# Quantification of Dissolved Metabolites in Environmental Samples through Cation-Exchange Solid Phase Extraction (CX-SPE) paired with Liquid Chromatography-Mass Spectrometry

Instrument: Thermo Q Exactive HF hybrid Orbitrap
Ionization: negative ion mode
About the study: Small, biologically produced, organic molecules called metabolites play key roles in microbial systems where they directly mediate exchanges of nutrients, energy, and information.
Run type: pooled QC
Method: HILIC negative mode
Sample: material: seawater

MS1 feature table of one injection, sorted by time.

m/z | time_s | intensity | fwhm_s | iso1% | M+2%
88.003 | 733 | 1.5e5 | 4 | - | -
164.046 | 733 | 1.5e5 | 4 | - | -
134.072 | 733 | 1.5e5 | 6 | - | -
151.062 | 733 | 1.5e5 | 4 | - | -
193.073 | 733 | 1.5e5 | 5 | - | -
225.090 | 733 | 1.4e5 | 4 | - | -
135.056 | 733 | 1.4e5 | 6 | - | -
133.059 | 733 | 1.4e5 | 5 | - | -
246.058 | 733 | 1.4e5 | 6 | - | -
185.083 | 733 | 1.3e5 | 14 | - | -
139.051 | 733 | 1.3e5 | 4 | - | -
154.062 | 733 | 1.3e5 | 4 | - | -
199.007 | 733 | 1.3e5 | 6 | - | -
138.030 | 733 | 1.3e5 | 4 | - | -
174.067 | 733 | 1.2e5 | 4 | - | -
87.019 | 733 | 1.2e5 | 4 | - | -
191.057 | 733 | 1.2e5 | 12 | - | -
100.003 | 733 | 1.2e5 | 4 | - | -
95.060 | 733 | 1.2e5 | 4 | - | -
117.928 | 733 | 1.1e5 | 4 | - | -
141.030 | 733 | 1.1e5 | 5 | - | -
174.078 | 733 | 1.1e5 | 4 | - | -
140.046 | 733 | 1.1e5 | 4 | - | -
94.040 | 733 | 1.1e5 | 7 | - | -
151.051 | 733 | 1.1e5 | 4 | - | -
188.057 | 733 | 1.1e5 | 4 | - | -
191.094 | 733 | 1.0e5 | 7 | - | -
100.039 | 733 | 1.0e5 | 129 | - | -
90.970 | 733 | 1.0e5 | 111 | - | -
205.073 | 733 | 1.0e5 | 5 | - | -
158.072 | 733 | 1.0e5 | 5 | - | -
204.089 | 733 | 9.9e4 | 4 | - | -
230.105 | 733 | 9.3e4 | 6 | - | -
218.068 | 733 | 9.0e4 | 7 | - | -
200.058 | 733 | 9.0e4 | 5 | - | -
232.084 | 733 | 9.0e4 | 7 | - | -
156.056 | 733 | 8.9e4 | 11 | - | -
228.089 | 733 | 8.8e4 | 5 | - | -
196.063 | 733 | 8.8e4 | 7 | - | -
176.057 | 733 | 8.6e4 | 6 | - | -
